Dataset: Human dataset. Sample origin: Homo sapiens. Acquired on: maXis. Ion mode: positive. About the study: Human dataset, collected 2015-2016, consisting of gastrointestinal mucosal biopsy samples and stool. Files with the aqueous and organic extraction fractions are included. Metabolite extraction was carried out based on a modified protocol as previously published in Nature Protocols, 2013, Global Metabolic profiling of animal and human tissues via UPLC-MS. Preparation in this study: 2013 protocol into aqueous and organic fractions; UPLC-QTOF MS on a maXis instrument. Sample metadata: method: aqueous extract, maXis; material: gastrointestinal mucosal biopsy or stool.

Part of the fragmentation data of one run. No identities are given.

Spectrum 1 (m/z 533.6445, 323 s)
#m/e rel_int
102.067 50
124.079 41
133.085 100
134.089 12
144.075 36
146.094 13
152.061 14
155.093 15
166.088 24
174.070 20
177.111 59
179.121 13
188.103 15
196.087 20
221.138 24
227.103 13
254.134 14
283.171 10
321.126 11
347.167 13
397.144 11
419.223 12

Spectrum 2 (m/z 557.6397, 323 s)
#m/e rel_int
133.086 14
139.031 6
144.076 9
166.090 12
177.111 12
188.102 9
189.044 4
199.092 6
210.115 5
218.096 9
277.096 5
301.964 4
303.145 5
321.112 4
375.211 5
526.288 5
540.953 5
555.295 23
555.636 22
555.970 24
557.640 100

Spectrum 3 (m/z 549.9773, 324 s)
#m/e rel_int
131.068 20
133.083 55
137.062 23
144.076 77
152.059 19
166.089 66
174.073 59
177.110 100
188.099 28
196.086 29
221.139 22
232.126 37
254.140 24
262.124 28
277.096 18
331.172 22
508.276 23

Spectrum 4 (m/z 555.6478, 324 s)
#m/e rel_int
102.067 29
131.062 27
133.085 61
134.090 24
138.033 30
144.076 98
146.089 51
155.097 35
166.089 24
168.105 25
174.067 26
177.110 100
188.100 37
207.051 25
210.114 24
393.206 26
419.238 24
481.262 33

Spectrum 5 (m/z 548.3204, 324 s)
#m/e rel_int
102.067 26
111.069 20
122.062 13
124.081 33
131.058 16
133.085 100
144.076 50
146.089 15
155.098 32
166.089 40
177.112 49
188.103 20
189.045 11
196.080 21
199.095 25
207.055 12
251.072 14
287.148 16
375.191 12
463.241 13
481.257 11
525.295 13
529.292 11

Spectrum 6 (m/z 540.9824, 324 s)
#m/e rel_int
102.067 41
124.080 44
133.084 100
134.090 20
144.075 39
148.039 25
166.088 23
167.092 21
177.113 56
178.114 23
188.102 24
199.089 27
210.114 21
221.139 19
233.071 22
277.091 17
306.159 20
321.132 17
331.167 20
437.229 16
463.242 19
525.279 27
526.303 22

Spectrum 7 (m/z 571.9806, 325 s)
#m/e rel_int
133.086 6
144.076 4
166.088 4
177.112 6
188.100 4
196.087 3
210.116 3
221.136 4
233.068 3
243.118 3
276.148 3
277.097 4
375.203 3
555.317 4
569.973 28
570.310 23
571.982 100

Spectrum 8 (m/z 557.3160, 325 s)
#m/e rel_int
102.068 17
129.098 14
133.086 100
144.077 28
146.093 20
155.095 24
166.089 29
166.113 15
168.105 15
175.058 14
177.111 69
188.105 16
218.101 24
221.139 21
233.066 22
240.108 14
262.125 17
365.158 14
437.235 16
481.265 13
555.304 63
555.637 23

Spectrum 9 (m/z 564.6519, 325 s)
#m/e rel_int
102.064 16
122.063 18
131.060 55
133.084 84
144.076 49
152.060 29
155.098 16
166.089 100
174.072 19
177.111 69
179.123 16
188.104 19
196.086 16
199.094 16
210.115 25
221.139 40
262.124 16
283.166 16
419.224 23
543.295 16
551.805 16

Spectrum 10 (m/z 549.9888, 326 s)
#m/e rel_int
102.065 44
113.061 14
124.079 32
131.062 12
133.085 100
134.091 27
144.076 37
146.092 17
152.061 19
155.096 25
175.092 16
177.111 79
221.141 22
222.145 14
239.100 11
262.117 11
265.161 12
287.136 12
441.891 15
469.240 12
507.276 13
515.274 11
527.951 15
528.281 11

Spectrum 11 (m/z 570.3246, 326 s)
#m/e rel_int
102.069 19
133.085 100
134.090 21
144.076 89
166.089 25
168.106 16
177.111 66
188.106 31
190.119 15
196.081 15
210.113 22
218.096 16
221.136 18
232.124 22
261.130 15
554.283 18

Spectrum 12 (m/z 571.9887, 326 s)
#m/e rel_int
102.068 5
122.058 4
124.079 9
133.086 33
134.091 6
144.077 18
146.092 5
149.087 6
152.059 5
166.089 15
177.111 22
188.102 7
189.044 6
221.136 10
233.064 5
262.129 4
265.163 5
277.089 7
349.186 5
391.195 4
393.208 6
437.232 4
481.272 7
525.283 6
569.321 7
569.975 44
570.311 29
571.981 100

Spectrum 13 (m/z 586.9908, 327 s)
#m/e rel_int
122.062 3
133.085 8
139.029 3
144.077 14
166.087 5
177.111 6
189.039 3
196.081 3
204.070 3
210.116 4
221.141 3
251.074 3
265.160 3
276.154 3
305.153 3
331.170 3
344.165 3
523.276 3
570.314 5
584.649 23
584.983 22
585.320 14
586.990 100

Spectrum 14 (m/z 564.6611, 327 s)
#m/e rel_int
102.067 49
110.069 11
117.093 11
124.079 34
131.063 13
133.085 100
144.076 53
146.092 35
155.096 24
166.089 17
174.069 12
175.091 14
177.112 56
188.104 22
210.111 11
221.140 19
233.065 16
277.101 17
347.183 12
393.209 11
479.254 9
480.247 10
542.963 13
548.273 9

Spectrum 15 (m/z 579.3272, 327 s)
#m/e rel_int
124.083 21
133.085 89
137.060 18
138.033 15
144.075 70
152.060 22
155.096 23
166.089 73
174.071 14
177.111 100
188.102 44
210.115 15
221.138 18
232.130 17
233.067 14
375.208 18
507.281 16
562.984 14
569.323 17

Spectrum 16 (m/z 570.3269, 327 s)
#m/e rel_int
89.058 16
102.067 37
124.078 47
133.086 100
144.076 65
146.094 42
152.055 21
166.088 46
174.073 21
177.111 50
188.100 21
190.119 21
221.137 33
233.068 22
287.134 19
331.168 17
349.177 20
419.222 16
481.266 27
525.281 16

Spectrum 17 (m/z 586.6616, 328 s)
#m/e rel_int
102.065 9
110.070 5
124.078 6
133.085 34
134.090 6
138.033 4
140.032 5
144.075 14
146.093 8
149.081 5
152.059 4
155.097 5
166.089 13
177.111 29
178.113 5
188.100 9
210.116 5
221.135 7
233.132 4
277.095 4
437.240 7
463.260 6
569.310 6
584.652 32
584.988 23
586.656 100

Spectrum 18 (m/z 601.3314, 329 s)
#m/e rel_int
111.042 2
133.085 10
144.076 7
161.043 2
166.088 5
177.109 7
188.100 5
189.044 2
196.079 3
197.089 3
221.135 2
233.072 3
262.123 4
284.132 3
303.139 2
463.248 3
471.260 2
504.258 3
599.326 23
599.664 23
601.333 100

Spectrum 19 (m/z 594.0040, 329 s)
#m/e rel_int
133.085 69
137.061 18
144.075 66
166.089 100
174.071 16
177.112 93
188.102 51
210.114 42
218.094 16
221.136 48
232.132 36
233.068 20
262.119 17
287.147 17
469.262 18
507.276 18
569.319 19
577.622 22

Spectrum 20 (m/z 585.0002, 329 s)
#m/e rel_int
102.066 19
110.067 11
124.080 68
133.085 100
134.087 14
144.075 90
146.092 30
155.094 13
166.089 30
177.110 75
188.101 24
189.042 11
199.093 15
221.137 46
265.162 12
277.093 12
284.133 15
287.140 11
349.176 14
350.177 11
375.200 14
437.239 18
481.259 16
483.258 11

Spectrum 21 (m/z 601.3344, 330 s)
#m/e rel_int
102.065 4
124.078 9
133.084 16
144.077 12
146.092 5
155.101 5
166.089 16
177.111 17
188.098 12
199.093 3
210.113 5
221.139 6
232.128 4
233.066 4
331.172 4
391.191 4
437.232 4
481.266 3
551.304 3
569.320 4
584.992 5
599.328 24
599.662 19
601.331 100

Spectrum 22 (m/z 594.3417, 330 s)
#m/e rel_int
102.067 37
124.079 30
129.056 10
131.068 17
133.086 100
134.090 10
137.064 16
144.076 31
146.091 10
155.099 20
166.089 62
174.075 10
177.111 70
188.099 31
199.096 10
210.115 10
218.097 10
221.138 26
240.111 11
309.145 9
375.201 9
463.278 12
479.237 10
571.985 10

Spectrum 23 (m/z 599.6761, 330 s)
#m/e rel_int
102.067 15
124.080 56
131.070 16
133.084 100
144.076 66
146.093 13
165.083 11
166.088 34
168.107 13
177.111 75
188.102 24
192.094 12
210.112 13
221.134 14
232.127 11
393.197 12
437.240 12
481.261 15
526.291 16
569.304 14

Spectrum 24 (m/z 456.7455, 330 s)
#m/e rel_int
95.026 45
114.055 35
133.085 92
144.074 100
145.016 52
146.088 47
148.056 54
152.059 94
166.088 45
174.072 74
177.112 41
178.986 43
189.041 44
196.088 37
199.094 49
207.054 39
218.095 37
221.132 36
233.071 71
251.083 38
271.131 40
277.097 70
314.143 47
437.244 35
447.738 40
456.749 53

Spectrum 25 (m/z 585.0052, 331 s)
#m/e rel_int
102.066 55
124.080 54
133.085 100
139.036 24
144.076 81
145.071 38
146.091 92
166.091 39
168.100 35
177.112 90
188.101 57
196.087 25
199.089 26
287.144 38
349.182 34
391.191 29
393.206 42
406.211 25
419.216 26
437.231 28
472.012 24
481.264 38
525.295 24
569.326 34
571.984 24

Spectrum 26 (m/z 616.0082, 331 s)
#m/e rel_int
122.065 4
124.080 4
133.085 16
134.089 3
139.033 3
144.074 14
146.090 4
166.090 8
168.104 3
177.112 14
188.100 7
210.115 3
218.093 3
221.137 5
232.124 6
233.067 4
254.142 3
265.159 3
277.094 3
391.194 3
557.310 3
613.999 29
614.337 19
616.007 100

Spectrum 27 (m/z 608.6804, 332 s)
#m/e rel_int
102.068 60
120.081 22
124.080 67
131.070 22
133.085 100
134.087 18
137.066 14
144.077 46
146.092 29
155.098 26
166.088 41
168.105 22
174.072 15
177.112 72
181.088 15
188.100 27
190.094 16
196.090 14
221.137 35
232.131 15
254.141 15
586.662 22

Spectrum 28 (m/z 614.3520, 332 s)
#m/e rel_int
102.067 32
124.078 24
129.100 19
133.085 100
144.075 83
146.094 21
155.099 22
157.081 19
166.088 41
168.103 20
177.111 89
188.103 33
204.079 17
210.116 21
221.139 48
232.127 21
233.068 16
243.121 16
331.183 15
375.195 20
391.183 19
393.201 15
437.236 16
481.265 17
599.368 17

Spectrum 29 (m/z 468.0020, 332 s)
#m/e rel_int
122.063 45
124.078 45
130.046 48
133.085 88
137.063 76
139.032 72
144.074 100
152.059 44
161.045 38
163.023 55
166.087 75
174.071 96
177.110 92
188.101 38
189.042 70
196.085 92
210.116 49
218.096 57
233.068 72
271.137 39
321.121 64
393.217 43
466.253 76
466.500 95

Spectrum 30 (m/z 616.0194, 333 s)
#m/e rel_int
102.068 61
111.037 18
124.079 20
133.085 100
134.089 17
139.033 16
144.077 65
146.092 26
155.099 13
166.088 66
168.105 12
175.094 15
177.111 100
178.114 13
188.102 15
210.115 21
218.094 14
221.135 13
243.114 13
254.138 13
393.205 29
523.268 18
525.281 13
569.312 27
613.341 14
613.996 32
614.339 73

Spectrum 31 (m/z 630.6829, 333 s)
#m/e rel_int
102.066 7
131.065 2
133.084 17
140.031 3
144.075 12
146.094 7
166.089 8
177.109 12
183.055 3
188.101 6
210.116 4
232.119 3
265.164 4
277.094 3
309.191 2
365.151 2
393.206 4
437.241 3
613.347 2
628.677 16
629.010 13
630.683 100

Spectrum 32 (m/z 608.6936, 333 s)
#m/e rel_int
102.067 26
111.069 6
117.093 11
124.080 25
131.066 12
133.085 100
134.092 11
144.075 18
146.092 13
155.098 11
156.100 7
166.087 17
175.095 11
177.112 45
178.120 8
188.103 15
196.082 9
199.094 7
199.195 7
201.109 8
210.109 9
221.136 9
259.104 7
262.132 8
265.166 7
463.252 7
561.295 9
600.311 9

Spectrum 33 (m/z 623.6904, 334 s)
#m/e rel_int
102.067 2
133.085 6
177.110 5
393.967 4
455.986 3
475.989 5
477.986 4
540.005 15
558.016 5
622.028 100

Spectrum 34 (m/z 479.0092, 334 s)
#m/e rel_int
102.068 47
111.047 23
131.059 47
133.086 64
137.064 28
139.051 22
144.074 46
152.060 53
161.066 41
166.087 43
174.071 49
177.112 100
188.105 25
207.052 31
210.113 26
218.096 36
221.133 49
233.068 52
240.111 36
262.120 45
285.135 22
393.210 21
477.257 41
477.509 27
479.004 36

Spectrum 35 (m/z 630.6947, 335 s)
#m/e rel_int
102.068 25
124.080 24
129.098 16
133.086 100
144.075 65
146.091 34
155.097 23
165.081 13
166.088 62
168.103 18
175.096 13
177.111 74
210.117 13
221.137 30
222.134 12
233.069 16
243.119 19
331.171 17
349.176 22
393.203 19
437.232 16
468.219 13
474.996 13
525.279 13
613.328 24
614.005 13
628.679 66
629.008 41

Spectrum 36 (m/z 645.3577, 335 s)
#m/e rel_int
102.068 3
124.081 5
133.087 16
144.077 8
157.085 4
166.088 10
177.113 7
188.106 4
199.094 3
221.134 5
233.068 3
265.165 3
277.149 3
419.218 4
441.233 3
485.253 3
526.288 3
551.307 5
613.344 4
643.351 12
643.690 19
645.354 100

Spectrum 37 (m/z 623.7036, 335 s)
#m/e rel_int
102.068 2
133.086 3
177.111 3
331.952 3
393.970 4
413.976 2
455.986 2
475.993 4
477.990 5
540.006 16
558.018 5
622.028 100

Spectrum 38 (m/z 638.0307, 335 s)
#m/e rel_int
102.067 29
111.071 9
124.081 33
131.060 18
133.086 100
134.085 9
142.089 9
144.076 50
146.092 24
152.059 10
155.097 17
166.091 20
175.095 11
177.111 70
178.115 10
183.061 9
188.103 40
189.040 9
199.121 9
210.118 25
221.139 17
232.129 9
276.153 12
287.149 9
375.199 9
416.219 10
616.672 10
636.015 11

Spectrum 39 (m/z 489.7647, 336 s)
#m/e rel_int
102.070 40
133.085 92
138.031 31
139.029 48
144.073 83
146.067 28
146.091 51
152.058 34
174.071 73
177.112 64
196.082 84
221.139 32
233.069 46
251.083 40
262.121 44
277.095 35
393.214 29
437.233 32
481.259 28
487.257 39
488.257 29
489.763 100

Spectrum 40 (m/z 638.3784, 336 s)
#m/e rel_int
102.067 33
113.030 11
117.089 11
124.080 41
130.048 9
133.085 100
134.088 18
137.061 11
144.076 48
146.094 34
155.099 24
166.088 34
174.075 13
175.094 9
177.111 78
188.101 26
199.126 11
210.113 19
232.128 12
233.130 12
331.166 10
331.670 10
419.235 10
463.246 10
481.253 10
591.992 11
616.338 11
636.342 13

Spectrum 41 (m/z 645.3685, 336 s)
#m/e rel_int
102.069 12
124.078 7
133.086 35
134.093 5
144.076 22
146.093 12
155.097 8
160.044 6
166.091 14
168.101 10
175.097 5
177.110 34
178.115 6
188.102 11
199.093 5
210.114 6
221.139 5
232.127 6
265.162 5
349.189 8
350.185 5
482.262 6
525.282 7
613.320 5
643.352 25
643.688 19
645.359 100

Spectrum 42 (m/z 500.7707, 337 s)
#m/e rel_int
102.068 28
124.079 30
131.057 40
133.085 84
139.051 31
144.075 100
161.044 27
166.088 35
174.070 30
175.085 22
177.111 78
183.055 27
188.100 26
196.088 41
233.068 41
265.169 25
277.096 52
349.183 23
375.193 25
481.260 29
499.265 70
500.771 80

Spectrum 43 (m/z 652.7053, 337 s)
#m/e rel_int
102.067 54
124.079 19
129.101 14
133.085 100
135.085 12
137.062 10
144.075 50
146.092 35
155.097 40
161.045 10
166.087 41
168.107 12
174.068 17
175.094 14
177.111 70
188.098 25
190.126 14
210.113 17
221.138 38
232.125 13
243.117 12
254.144 13
419.222 12
515.780 12
630.705 11
636.001 10
651.012 11

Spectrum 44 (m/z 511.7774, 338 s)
#m/e rel_int
124.079 46
130.045 33
133.086 83
139.034 35
144.074 38
146.089 33
166.088 43
174.072 43
177.113 62
188.099 52
207.050 25
218.096 25
221.137 25
232.127 30
233.068 100
240.112 33
277.094 41
331.171 25
510.273 83
511.782 91

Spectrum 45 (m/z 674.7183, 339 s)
#m/e rel_int
102.067 8
111.040 4
113.056 6
124.079 10
133.085 26
134.089 6
144.075 22
146.095 9
155.097 8
166.088 21
177.111 22
188.101 19
189.041 5
210.117 5
221.138 10
240.110 6
243.113 6
286.137 5
287.146 5
331.167 5
349.182 8
353.176 5
375.210 4
525.283 6
657.367 5
672.708 16
673.038 9
674.711 100

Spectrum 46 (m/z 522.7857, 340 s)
#m/e rel_int
133.084 55
139.034 43
144.078 56
146.092 23
152.058 21
163.028 36
166.090 67
177.111 51
178.115 29
182.051 26
189.041 36
210.116 26
221.144 37
233.068 39
251.078 35
277.096 60
520.044 22
521.285 93
522.786 100

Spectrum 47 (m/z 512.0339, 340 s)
#m/e rel_int
102.066 49
124.078 31
133.086 100
138.030 18
139.033 30
144.075 62
146.092 27
152.056 30
163.030 17
166.087 16
174.074 18
177.111 97
178.113 16
190.119 16
196.084 39
221.138 32
233.068 32
262.123 21
277.097 30
350.174 20
463.241 16
482.266 21
510.275 23
510.523 50
512.032 30

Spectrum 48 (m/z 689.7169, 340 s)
#m/e rel_int
102.069 5
122.063 6
124.079 8
133.086 28
134.086 5
144.076 21
146.093 11
166.088 11
168.102 6
177.112 19
178.115 5
188.100 12
190.117 5
221.138 7
232.125 5
243.116 5
265.166 4
437.233 6
569.312 4
602.016 4
671.332 5
687.375 19
687.710 14
688.047 11
689.717 100

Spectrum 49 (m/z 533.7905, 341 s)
#m/e rel_int
133.087 41
139.034 14
144.077 36
161.044 17
166.089 43
177.113 50
178.115 14
188.098 16
196.086 16
207.056 16
210.113 18
221.135 25
233.066 35
240.111 20
262.120 21
277.095 16
287.154 13
303.113 15
331.168 14
463.254 15
521.293 14
531.283 13
532.287 44
533.795 100

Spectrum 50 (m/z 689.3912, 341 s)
#m/e rel_int
102.068 10
120.084 5
124.080 15
131.063 6
133.085 22
144.075 24
146.092 7
155.089 6
166.089 16
177.113 16
186.114 5
188.098 11
199.121 7
210.115 8
221.138 5
222.145 5
254.139 9
351.203 6
376.203 6
481.267 5
497.218 5
525.299 5
551.293 5
613.339 7
649.982 6
687.374 13
687.711 29
689.382 100

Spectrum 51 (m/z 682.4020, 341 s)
#m/e rel_int
102.068 36
124.079 25
129.102 11
131.068 13
133.086 100
137.063 13
144.076 32
146.092 17
155.082 12
155.099 31
159.102 12
166.087 26
168.106 15
174.068 13
175.086 12
177.111 54
188.103 17
196.083 11
221.133 15
233.069 11
262.129 14
304.118 9
305.144 10
427.242 12
527.101 10
539.997 11
622.027 39
640.008 10
